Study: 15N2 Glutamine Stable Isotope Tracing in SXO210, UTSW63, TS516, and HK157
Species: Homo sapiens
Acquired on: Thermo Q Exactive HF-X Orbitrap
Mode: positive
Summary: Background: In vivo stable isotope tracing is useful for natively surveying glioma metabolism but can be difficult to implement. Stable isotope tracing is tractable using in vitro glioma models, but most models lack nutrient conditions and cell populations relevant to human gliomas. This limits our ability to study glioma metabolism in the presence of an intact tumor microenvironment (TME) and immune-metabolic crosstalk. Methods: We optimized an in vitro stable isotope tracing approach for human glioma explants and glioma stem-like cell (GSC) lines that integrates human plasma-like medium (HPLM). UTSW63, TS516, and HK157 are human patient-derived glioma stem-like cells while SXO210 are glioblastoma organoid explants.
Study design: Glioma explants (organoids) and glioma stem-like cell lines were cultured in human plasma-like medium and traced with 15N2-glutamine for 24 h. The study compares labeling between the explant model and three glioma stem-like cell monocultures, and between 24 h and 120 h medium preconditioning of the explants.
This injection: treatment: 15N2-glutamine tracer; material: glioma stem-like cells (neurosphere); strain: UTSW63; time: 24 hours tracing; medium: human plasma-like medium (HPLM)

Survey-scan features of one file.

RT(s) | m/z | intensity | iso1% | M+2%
655 | 256.029 | 4.2e4 | - | -
655 | 297.055 | 3.3e4 | - | -
655 | 200.102 | 2.3e4 | - | -
656 | 149.023 | 3.9e5 | - | -
656 | 159.112 | 3.1e4 | - | -
656 | 572.826 | 2.8e4 | - | -
656 | 296.934 | 2.3e4 | - | -
658 | 199.998 | 7.6e4 | - | -
658 | 151.096 | 2.6e4 | - | -
659 | 83.060 | 4.8e5 | - | -
659 | 118.089 | 2.3e4 | - | -
661 | 424.100 | 5.1e4 | - | -
661 | 252.048 | 2.8e4 | - | -
662 | 350.056 | 7.3e4 | - | -
662 | 230.915 | 3.4e4 | - | -
662 | 234.917 | 2.9e4 | - | -
662 | 216.978 | 2.6e4 | - | -
663 | 328.074 | 2.7e5 | 11 | -
663 | 388.011 | 3.2e4 | - | -
663 | 115.094 | 2.8e4 | - | -
665 | 306.092 | 1.9e5 | - | -
665 | 344.048 | 1.4e5 | - | -
665 | 366.029 | 5.5e4 | - | -
665 | 148.060 | 4.7e4 | - | -
665 | 329.071 | 3.0e4 | - | -
665 | 307.089 | 2.9e4 | - | -
666 | 263.086 | 1.4e5 | - | -
666 | 372.037 | 3.2e4 | - | -
667 | 185.050 | 2.7e4 | - | -
667 | 194.102 | 2.6e4 | - | -
667 | 376.898 | 2.4e4 | - | -
667 | 284.847 | 2.4e4 | - | -
667 | 283.848 | 2.4e4 | - | -
668 | 178.035 | 3.0e4 | - | -
668 | 286.848 | 3.0e4 | - | -
669 | 132.076 | 2.4e5 | - | -
671 | 118.088 | 2.6e4 | - | -
671 | 164.008 | 2.5e4 | - | -
671 | 77.071 | 2.4e4 | - | -
671 | 157.133 | 2.4e4 | - | -
673 | 203.150 | 1.6e5 | - | -
673 | 313.174 | 2.5e4 | - | -
675 | 372.070 | 2.5e4 | - | -
676 | 82.945 | 4.1e4 | - | -
676 | 72.044 | 3.9e4 | - | -
676 | 312.899 | 3.1e4 | - | -
678 | 162.899 | 5.2e4 | - | -
678 | 239.113 | 4.0e4 | - | -
679 | 250.891 | 4.3e4 | - | -
679 | 142.035 | 2.6e4 | - | -
679 | 169.001 | 2.6e4 | - | -
680 | 180.903 | 5.0e4 | - | -
680 | 158.921 | 4.9e4 | - | -
680 | 164.127 | 4.0e4 | - | -
680 | 299.189 | 3.3e4 | - | -
680 | 293.933 | 2.9e4 | - | -
681 | 122.083 | 9.4e4 | - | -
681 | 122.107 | 4.8e4 | - | -
681 | 171.131 | 2.5e4 | - | -
682 | 83.060 | 4.1e5 | - | -
682 | 525.996 | 3.4e4 | - | -
683 | 298.186 | 2.3e5 | - | -
683 | 214.983 | 6.4e4 | - | -
683 | 545.964 | 6.4e4 | - | -
683 | 546.962 | 4.8e4 | 36 | -
683 | 545.978 | 4.7e4 | - | -
683 | 122.077 | 4.3e4 | - | -
683 | 586.991 | 3.9e4 | - | -
683 | 563.976 | 3.6e4 | - | -
683 | 546.975 | 3.5e4 | - | -
685 | 78.955 | 2.8e5 | - | -
685 | 523.996 | 1.9e5 | - | -
685 | 564.972 | 4.8e4 | - | -
685 | 232.060 | 3.4e4 | - | -
685 | 587.989 | 3.1e4 | - | -
686 | 524.993 | 1.6e5 | - | -
686 | 190.162 | 2.9e4 | - | -
687 | 668.813 | 3.0e4 | - | -
687 | 386.152 | 2.8e4 | - | -
687 | 218.149 | 2.4e4 | - | -
687 | 85.051 | 2.4e4 | - | -
688 | 75.055 | 3.9e5 | - | -
688 | 148.060 | 2.7e5 | - | -
688 | 149.070 | 2.6e5 | - | -
688 | 85.041 | 7.4e4 | - | -
688 | 185.128 | 4.9e4 | - | -
688 | 149.058 | 4.1e4 | - | -
688 | 252.048 | 3.2e4 | - | -
688 | 196.877 | 3.1e4 | - | -
688 | 98.919 | 3.0e4 | - | -
688 | 268.131 | 2.9e4 | - | -
688 | 551.952 | 2.5e4 | - | -
688 | 230.957 | 2.5e4 | - | -
689 | 189.159 | 3.6e5 | - | -
689 | 104.107 | 1.1e5 | - | -
689 | 369.248 | 1.0e5 | 24 | -
689 | 80.948 | 1.0e5 | - | -
689 | 406.004 | 7.8e4 | - | -
689 | 251.053 | 4.1e4 | - | -
689 | 195.122 | 3.7e4 | - | -
